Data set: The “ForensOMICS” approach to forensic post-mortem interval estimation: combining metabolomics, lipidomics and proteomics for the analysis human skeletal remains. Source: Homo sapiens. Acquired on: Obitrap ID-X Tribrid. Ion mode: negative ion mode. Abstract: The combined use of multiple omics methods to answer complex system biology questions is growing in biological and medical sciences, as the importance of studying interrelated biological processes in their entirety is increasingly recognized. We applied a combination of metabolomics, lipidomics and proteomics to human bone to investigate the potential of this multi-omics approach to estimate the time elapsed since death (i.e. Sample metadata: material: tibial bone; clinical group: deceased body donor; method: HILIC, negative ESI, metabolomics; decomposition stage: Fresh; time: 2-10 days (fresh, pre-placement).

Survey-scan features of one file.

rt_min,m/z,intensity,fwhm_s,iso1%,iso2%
2.40,722.489,3.9e4,13,-,-
2.40,769.411,3.6e4,6,-,-
2.40,535.384,3.6e4,31,-,-
2.41,657.136,1.9e5,5,49,43
2.41,530.369,8.2e4,42,-,-
2.41,625.306,5.2e4,8,-,-
2.41,693.292,4.5e4,6,-,-
2.42,598.287,1.0e5,6,-,-
2.42,738.273,7.3e4,6,38,-
2.42,1037.666,5.7e4,5,-,-
2.42,767.528,5.3e4,17,-,-
2.42,741.513,4.8e4,8,-,-
2.42,536.793,4.1e4,6,-,-
2.42,761.279,3.7e4,8,-,-
2.42,861.568,3.7e4,19,-,-
2.43,1061.674,1.5e5,4,61,24
2.43,879.616,9.5e4,8,65,-
2.43,770.305,8.8e4,6,50,-
2.43,557.319,8.5e4,7,-,-
2.43,361.273,6.6e4,10,-,-
2.43,839.584,6.6e4,9,-,-
2.43,593.294,4.9e4,5,-,-
2.43,818.234,4.7e4,6,-,-
2.43,696.301,4.0e4,6,-,-
2.43,425.325,4.0e4,9,-,-
2.43,543.898,3.8e4,6,-,-
2.43,1087.689,3.6e4,3,-,-
2.43,856.620,3.6e4,6,-,-
2.43,717.454,3.6e4,6,-,-
2.44,443.347,7.5e4,5,-,-
2.44,838.292,5.0e4,8,-,-
2.44,1129.660,4.3e4,5,99,-
2.44,872.603,3.7e4,5,-,-
2.44,899.605,3.7e4,8,-,-
2.44,641.425,3.5e4,4,-,-
2.45,721.487,8.2e4,17,-,-
2.46,783.559,1.5e5,6,48,-
2.46,631.440,1.3e5,6,39,-
2.46,602.368,9.5e4,5,60,-
2.46,506.323,7.4e4,7,-,-
2.46,494.068,6.9e4,8,-,-
2.46,556.315,6.2e4,5,-,-
2.46,495.065,5.0e4,5,-,-
2.47,702.318,1.8e5,7,44,-
2.47,371.219,1.6e5,3,25,-
2.47,707.544,1.5e5,5,47,-
2.47,416.282,1.3e5,35,-,-
2.47,823.554,9.5e4,8,37,-
2.47,855.615,6.1e4,6,-,-
2.47,618.307,6.1e4,6,-,-
2.47,629.424,5.8e4,5,-,-
2.47,637.429,5.4e4,9,-,-
2.47,793.543,5.2e4,19,-,-
2.47,607.471,5.2e4,3,-,-
2.47,439.352,4.7e4,5,-,-
2.47,546.279,4.6e4,4,-,-
2.48,505.209,8.6e4,5,27,-
2.48,625.429,8.5e4,6,34,-
2.48,403.156,8.4e4,3,-,-
2.48,439.304,5.0e4,5,-,-
2.48,677.552,3.8e4,5,-,-
2.48,689.392,3.7e4,15,-,-
2.48,377.299,3.5e4,24,-,-
2.49,697.484,1.8e5,12,45,13
2.49,657.455,1.2e5,6,40,-
2.49,422.326,1.2e5,5,36,-
2.49,469.351,7.6e4,8,-,-
2.49,585.490,6.0e4,5,-,-
2.49,599.378,5.8e4,8,-,-
2.49,537.378,5.8e4,9,-,-
2.49,881.631,4.3e4,9,78,-
2.50,353.141,2.0e5,3,21,-
2.50,755.528,1.4e5,6,41,-
2.50,867.616,1.2e5,15,60,-
2.50,893.632,1.0e5,12,-,-
2.50,723.502,8.6e4,11,48,-
2.50,735.502,6.7e4,28,-,-
2.50,545.313,6.5e4,9,-,-
2.50,793.580,6.4e4,11,69,-
2.50,450.333,4.6e4,9,-,-
2.50,877.560,4.2e4,9,-,-
2.50,772.374,3.5e4,4,-,-
2.51,701.162,9.1e4,5,54,38
2.51,553.034,7.1e4,5,53,-
2.51,553.332,3.8e4,7,-,-
2.51,409.255,3.7e4,3,-,-
2.52,413.325,1.5e5,7,36,-
2.52,651.445,1.2e5,7,39,-
2.52,592.359,1.1e5,6,-,-
2.52,825.570,8.7e4,11,-,-
2.52,684.422,4.2e4,8,-,-
2.52,695.434,3.8e4,12,-,-
2.53,493.067,1.7e5,9,-,-
2.53,781.544,1.5e5,7,42,-
2.53,674.607,1.2e5,2,-,-
2.53,480.338,7.4e4,6,-,-
2.53,808.562,7.2e4,13,-,-
2.53,533.455,6.8e4,2,-,-
2.53,379.156,6.0e4,7,-,-
2.53,547.339,4.1e4,7,-,-
2.53,488.321,4.0e4,25,-,-
2.53,507.328,3.6e4,11,-,-
2.54,613.429,6.5e4,6,40,-
2.54,894.636,5.3e4,13,-,-
2.54,579.349,4.6e4,6,-,-
2.54,625.393,4.3e4,7,-,-
2.54,700.622,4.1e4,2,-,-
2.54,409.343,4.0e4,6,-,-
2.55,684.474,1.1e5,9,-,-
2.55,558.303,7.8e4,7,38,-
2.55,530.349,7.7e4,7,-,-
2.55,624.391,4.4e4,7,-,-
2.55,365.130,4.2e4,3,-,-
2.56,433.363,1.4e5,6,28,-
2.56,787.748,1.1e5,5,50,-
2.56,468.335,8.4e4,7,-,-
2.56,418.784,7.7e4,5,-,-
2.56,413.981,7.5e4,5,-,-
2.56,536.322,5.0e4,7,-,-
2.56,531.351,4.5e4,5,-,-
2.57,552.347,1.4e5,5,26,-
2.57,433.330,7.7e4,10,-,-
2.57,878.570,5.8e4,10,-,-
2.57,923.722,4.6e4,4,-,-
2.57,626.291,4.5e4,7,-,-
2.58,611.505,1.9e5,6,50,11
2.58,559.471,1.8e5,5,44,-
2.58,464.282,1.2e5,5,24,-
2.58,484.360,1.2e5,7,23,-
2.58,884.840,9.3e4,4,70,-
2.58,725.592,9.2e4,5,61,-
2.58,551.393,7.2e4,9,-,-
2.58,557.367,5.3e4,8,-,-
2.58,761.147,5.2e4,7,74,48
2.58,683.544,4.8e4,5,70,-
2.58,611.414,4.5e4,10,34,-
2.59,870.736,1.2e5,4,61,-
2.59,748.646,8.7e4,7,52,-
2.59,769.544,5.7e4,10,-,-
2.59,627.143,3.8e4,7,-,-
2.60,896.752,1.1e5,4,53,20
2.60,578.380,8.1e4,6,-,-
2.60,521.081,5.6e4,7,52,-
2.60,736.505,3.9e4,16,-,-
2.60,368.279,3.6e4,4,-,-
2.61,353.182,8.8e4,5,27,-
2.61,372.274,7.5e4,5,24,-
2.61,710.428,6.5e4,7,43,-
2.62,627.445,1.6e5,6,38,-
2.62,504.269,5.3e4,6,-,-
2.62,550.349,4.3e4,9,33,-
2.62,571.109,3.6e4,5,-,-
2.63,661.352,7.8e4,5,38,-
2.63,531.328,5.0e4,5,-,-
2.63,552.461,3.8e4,7,-,-
2.63,562.357,3.6e4,10,-,-
2.64,419.351,8.3e4,6,40,-
2.64,594.336,7.1e4,5,32,-
2.64,485.067,5.4e4,4,-,-
2.64,827.584,5.4e4,11,-,-
2.64,588.373,4.9e4,7,-,-
2.64,857.651,4.2e4,7,82,-
2.64,795.614,4.1e4,5,51,-
2.64,352.188,3.8e4,5,-,-
2.64,519.367,3.7e4,4,-,-
2.65,653.461,1.7e5,8,43,-
2.65,648.392,6.4e4,5,66,-
2.65,733.486,4.8e4,4,36,-
2.65,580.359,4.0e4,7,55,-
2.66,561.354,5.1e4,8,-,-
2.66,637.521,4.8e4,4,39,-
2.67,783.559,1.3e5,6,46,-
2.67,625.430,1.0e5,7,34,-
2.67,620.352,8.9e4,5,-,-
2.68,545.331,4.2e4,4,-,-
2.69,438.297,4.4e4,5,-,-
2.69,748.144,4.0e4,5,57,-
2.70,807.152,1.4e5,7,79,64
2.70,731.155,1.3e5,5,67,52
2.70,539.393,8.1e4,7,34,-
2.70,824.143,4.0e4,7,61,-
2.71,697.487,2.0e5,8,-,-
2.71,559.343,7.2e4,15,-,-
2.72,571.345,5.8e4,12,-,-
2.72,588.337,4.2e4,8,-,-
2.73,772.374,5.2e4,7,61,26
2.73,412.121,5.1e4,8,-,-
2.73,399.273,3.9e4,7,-,-
2.74,374.326,7.8e4,6,-,-
2.74,698.490,7.4e4,8,-,-
2.74,573.361,4.8e4,9,-,-
2.74,402.284,3.9e4,7,-,-
2.74,531.371,3.5e4,29,-,-
2.75,498.378,3.9e4,5,-,-
2.77,521.081,6.7e4,5,45,-
2.77,799.464,4.2e4,4,-,-
2.78,403.322,5.5e4,5,-,-
2.78,572.207,4.2e4,5,-,-
2.78,988.985,4.0e4,6,-,-
2.78,694.306,3.8e4,7,-,-
2.79,807.559,1.2e5,10,-,-
2.79,558.331,1.1e5,8,-,-
2.79,600.374,1.1e5,13,-,-
2.79,620.323,1.0e5,6,37,-
2.79,626.318,7.3e4,6,-,-
2.79,875.529,7.2e4,4,-,-
2.79,845.575,6.7e4,15,55,-
2.79,993.590,6.6e4,5,63,-
2.79,873.512,6.0e4,4,-,-
2.79,1111.004,5.8e4,5,-,-
2.79,831.559,4.7e4,39,-,-
2.79,864.588,4.4e4,5,-,-
2.79,439.353,4.2e4,4,-,-
2.79,561.378,4.2e4,6,-,-
2.79,871.592,4.1e4,11,-,-
2.79,1113.018,4.0e4,4,-,-
2.79,587.377,3.8e4,5,-,-
2.80,475.341,1.5e5,4,26,-
2.80,453.356,1.3e5,4,26,-
2.80,511.174,1.3e5,14,-,-
2.80,641.374,1.2e5,13,-,-
2.80,469.351,1.1e5,6,-,-
2.80,383.290,1.1e5,5,-,-
2.80,710.291,1.1e5,6,-,-
2.80,701.592,1.0e5,3,-,-
2.80,691.477,9.4e4,8,56,-
2.80,599.377,8.2e4,6,-,-
2.80,663.537,7.0e4,3,-,-
2.80,698.317,6.8e4,6,-,-
2.80,533.289,6.5e4,6,-,-
2.80,778.278,6.3e4,7,53,-
2.80,467.336,5.4e4,11,-,-
2.80,562.384,5.1e4,6,-,-
2.80,877.600,4.7e4,9,-,-
2.80,457.351,4.7e4,3,-,-
2.80,779.527,4.5e4,11,-,-
2.80,452.311,4.1e4,13,-,-
2.80,722.489,4.0e4,4,-,-
2.80,714.442,3.9e4,11,-,-
2.80,855.613,3.5e4,13,-,-
2.81,821.575,1.8e5,9,53,-
2.81,564.264,1.5e5,5,35,-
2.81,553.409,1.3e5,6,37,-
2.81,821.612,1.3e5,8,47,-
2.81,795.559,1.2e5,9,60,-
2.81,440.283,1.1e5,5,-,-
2.81,688.311,9.9e4,6,26,-
2.81,908.295,9.6e4,6,40,-
2.81,763.572,8.9e4,12,61,-
2.81,766.304,7.2e4,5,-,-
2.81,834.579,6.9e4,10,-,-
2.81,873.605,6.5e4,9,-,-
2.81,370.242,6.4e4,9,-,-
2.81,834.292,5.8e4,6,-,-
2.81,806.623,4.4e4,13,-,-
2.81,867.576,4.3e4,10,-,-
2.81,509.383,4.3e4,8,-,-
2.81,837.569,4.3e4,6,-,-
2.81,361.124,4.2e4,7,-,-
2.81,384.873,3.7e4,5,-,-
2.81,757.471,3.5e4,4,-,-
2.82,380.270,1.8e5,9,-,-
2.82,730.436,1.7e5,13,-,-
2.82,840.308,1.7e5,6,38,-
2.82,847.590,1.1e5,35,58,-
2.82,374.131,1.1e5,5,-,-
2.82,681.454,1.0e5,11,-,-
2.82,649.442,9.6e4,8,48,-
2.82,463.377,9.2e4,7,40,-
2.82,353.162,9.0e4,6,-,-
2.82,613.393,9.0e4,8,42,-
2.82,683.421,8.6e4,14,52,-
2.82,439.340,7.5e4,6,-,-
2.82,565.445,7.4e4,10,-,-
2.82,773.485,6.9e4,12,-,-
2.82,686.427,6.8e4,11,-,-
2.82,679.440,6.4e4,8,-,-
2.82,482.358,5.9e4,6,-,-
2.82,531.350,5.9e4,10,-,-
2.82,514.381,5.5e4,11,-,-
2.82,819.558,5.5e4,10,-,-
2.82,406.305,5.3e4,10,-,-
2.82,1159.708,5.1e4,4,88,-
2.82,450.297,5.1e4,6,-,-
2.82,891.577,5.0e4,3,-,-
2.82,585.350,4.8e4,6,-,-
2.82,423.144,4.7e4,5,-,-
2.82,661.400,4.7e4,13,-,-
2.82,902.279,4.3e4,5,-,-
2.82,799.584,4.3e4,6,-,-
2.82,864.626,4.3e4,13,-,-
2.82,749.481,4.1e4,7,-,-
2.82,1007.699,4.1e4,6,-,-
2.82,491.316,3.8e4,10,-,-
2.83,751.497,4.7e4,10,-,-
2.83,529.336,4.2e4,6,-,-
2.84,499.362,1.1e5,6,39,-
2.84,557.367,6.8e4,6,-,-
2.84,846.265,6.5e4,7,-,-
2.84,849.568,5.5e4,8,-,-
2.84,572.342,5.3e4,13,-,-
2.84,655.439,3.9e4,11,-,-
2.84,657.455,1.9e5,8,44,-
2.84,825.570,1.9e5,7,55,-
2.84,827.585,1.8e5,8,46,-
2.84,595.379,9.8e4,7,-,-
2.84,696.511,8.1e4,10,-,-
2.84,684.269,7.6e4,6,-,-
2.84,642.376,6.3e4,13,-,-
2.84,591.460,6.2e4,9,-,-
2.84,463.325,5.8e4,10,-,-
2.84,620.409,5.6e4,3,-,-
2.84,753.548,5.2e4,12,-,-
2.84,540.365,5.0e4,6,-,-
2.84,647.426,4.8e4,7,-,-
2.84,725.518,4.7e4,12,-,-
2.84,366.086,3.5e4,27,-,-
2.85,601.393,1.9e5,6,36,-
2.85,548.295,1.9e5,6,32,-
2.85,405.302,1.7e5,10,-,-
2.85,725.481,1.3e5,12,-,-
2.85,833.575,1.2e5,9,-,-
2.85,451.322,1.2e5,7,40,-
2.85,580.529,1.1e5,3,-,-
2.85,527.288,9.9e4,11,47,-
2.85,477.323,9.6e4,6,-,-
2.85,471.378,8.8e4,6,-,-
2.85,580.383,8.8e4,5,-,-
2.85,921.736,7.6e4,4,-,-
2.85,470.357,7.5e4,5,-,-
2.85,422.111,7.5e4,9,-,-
2.85,775.181,7.2e4,6,60,60
2.85,895.648,6.1e4,6,-,-
2.85,494.150,5.7e4,17,-,-
2.85,805.543,5.7e4,11,53,-
2.85,512.176,5.6e4,12,-,-
2.85,875.584,5.1e4,6,-,-
2.85,869.594,4.9e4,10,-,-
2.85,894.641,4.7e4,8,-,-
2.85,567.411,4.6e4,3,-,-
2.85,961.659,4.1e4,12,-,-
2.85,1037.709,4.0e4,6,-,-
2.85,903.578,3.9e4,13,-,-
2.85,357.156,3.9e4,5,-,-
2.85,896.573,3.7e4,6,-,-
2.86,569.335,1.9e5,10,46,-
2.86,513.378,1.8e5,9,-,-
2.86,693.492,1.7e5,12,43,-
2.86,853.600,1.7e5,7,63,-
2.86,851.585,1.7e5,9,77,-
2.86,879.577,1.7e5,6,-,-
2.86,691.534,1.6e5,8,42,-
2.86,439.282,1.4e5,9,-,-
2.86,420.321,1.1e5,10,-,-
2.86,590.279,1.1e5,5,50,-
2.86,805.621,9.2e4,10,-,-
2.86,467.301,9.2e4,6,-,-
2.86,697.447,7.9e4,11,-,-
2.86,641.516,6.9e4,3,-,-
2.86,536.197,6.4e4,16,-,-
2.86,1003.668,5.9e4,7,-,-
2.86,591.365,5.8e4,7,-,-
2.86,373.043,5.2e4,11,-,-
2.86,615.167,5.1e4,7,-,-
2.86,682.457,5.1e4,13,-,-
2.86,1021.714,4.6e4,10,81,-
2.86,739.460,4.4e4,9,-,-
2.86,583.213,4.4e4,13,-,-
2.86,973.579,4.3e4,5,-,-
2.86,577.409,4.2e4,4,-,-
2.86,409.289,4.1e4,9,-,-
2.86,1005.681,4.1e4,9,-,-
2.86,483.366,3.7e4,6,-,-
2.87,669.492,2.0e5,9,48,-
2.87,695.507,1.7e5,16,-,-
2.87,805.580,1.5e5,50,53,-
2.87,616.282,1.1e5,5,-,-
2.87,753.474,1.1e5,5,39,-
2.87,617.380,8.7e4,5,-,-
2.87,708.473,7.8e4,12,-,-
2.87,705.492,7.8e4,9,59,-
2.87,400.146,7.2e4,4,-,-
2.87,723.465,7.1e4,9,-,-
2.87,861.606,7.0e4,16,61,-
2.87,379.177,7.0e4,6,-,-
2.87,780.566,6.9e4,13,-,-
2.87,814.600,6.9e4,6,-,-
2.87,545.367,6.9e4,8,-,-
2.87,859.589,6.0e4,10,-,-
2.87,411.268,5.8e4,10,-,-
2.87,721.449,5.6e4,9,66,-
2.87,506.323,5.5e4,5,-,-
2.87,741.475,5.5e4,10,-,-
2.87,375.256,5.2e4,9,-,-
2.87,503.339,5.2e4,4,-,-
2.87,863.584,5.1e4,13,81,-
2.87,732.439,5.0e4,12,-,-
2.87,484.328,4.9e4,9,-,-
2.87,397.305,4.8e4,5,-,-
2.87,889.600,4.8e4,10,-,-
